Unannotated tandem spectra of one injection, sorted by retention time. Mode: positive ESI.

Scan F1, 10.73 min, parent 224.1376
Product m/z  RA
91.0552  100
93.0707  71
103.0552  26
118.0403  14
119.0486  14
121.0640  28
165.0534  61
165.0598  42
165.0716  22
224.1341  42

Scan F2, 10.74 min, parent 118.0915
Product m/z  RA
95.9456  24
102.0558  100
105.0372  97

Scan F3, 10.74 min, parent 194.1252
Product m/z  RA
105.0713  20
106.0721  16
107.0504  30
133.0653  29
135.0442  100
135.0684  13
136.0446  11
136.0544  10
138.0668  18
192.1392  12

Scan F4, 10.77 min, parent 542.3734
Product m/z  RA
199.1340  100
244.1640  7
331.2089  17
334.9521  8
366.8361  7
375.2428  12
463.3026  7
501.3088  7
507.3219  17
542.3655  7

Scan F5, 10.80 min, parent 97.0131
Product m/z  RA
71.4928  100

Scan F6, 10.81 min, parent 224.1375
Product m/z  RA
91.0554  50
92.0583  19
93.0696  63
93.0832  12
95.0859  12
119.0518  13
120.0702  10
121.0648  44
165.0553  100
166.0576  12

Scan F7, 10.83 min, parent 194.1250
Product m/z  RA
105.0720  28
105.0827  7
107.0481  49
133.0628  30
135.0439  100
136.0510  12
138.0580  10
138.0695  9
176.0698  9
192.1410  7

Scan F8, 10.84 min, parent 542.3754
Product m/z  RA
109.0984  5
109.1169  4
177.1138  4
199.1347  100
199.1512  19
200.1362  13
248.9064  4
419.2739  7
507.3191  24
525.3428  3

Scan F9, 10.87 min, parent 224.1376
Product m/z  RA
91.0542  42
92.0585  25
93.0699  100
103.0539  21
107.0495  11
114.9565  10
121.0629  40
155.9761  14
165.0567  84
166.0615  12

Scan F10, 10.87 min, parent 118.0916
Product m/z  RA
91.0539  59
100.9423  46
105.0639  63
112.0457  70
113.9675  50
114.0427  100

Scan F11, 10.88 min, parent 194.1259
Product m/z  RA
105.0689  28
107.0494  86
133.0654  24
134.0683  14
135.0447  100
136.0383  16
136.0467  13
136.0548  12
138.0653  14
194.1219  40

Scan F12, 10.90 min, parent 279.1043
Product m/z  RA
149.0250  97
153.9531  45
173.0506  27
176.9860  81
176.9963  33
179.0045  27
183.0357  29
201.0478  30
219.0560  100
255.9206  29
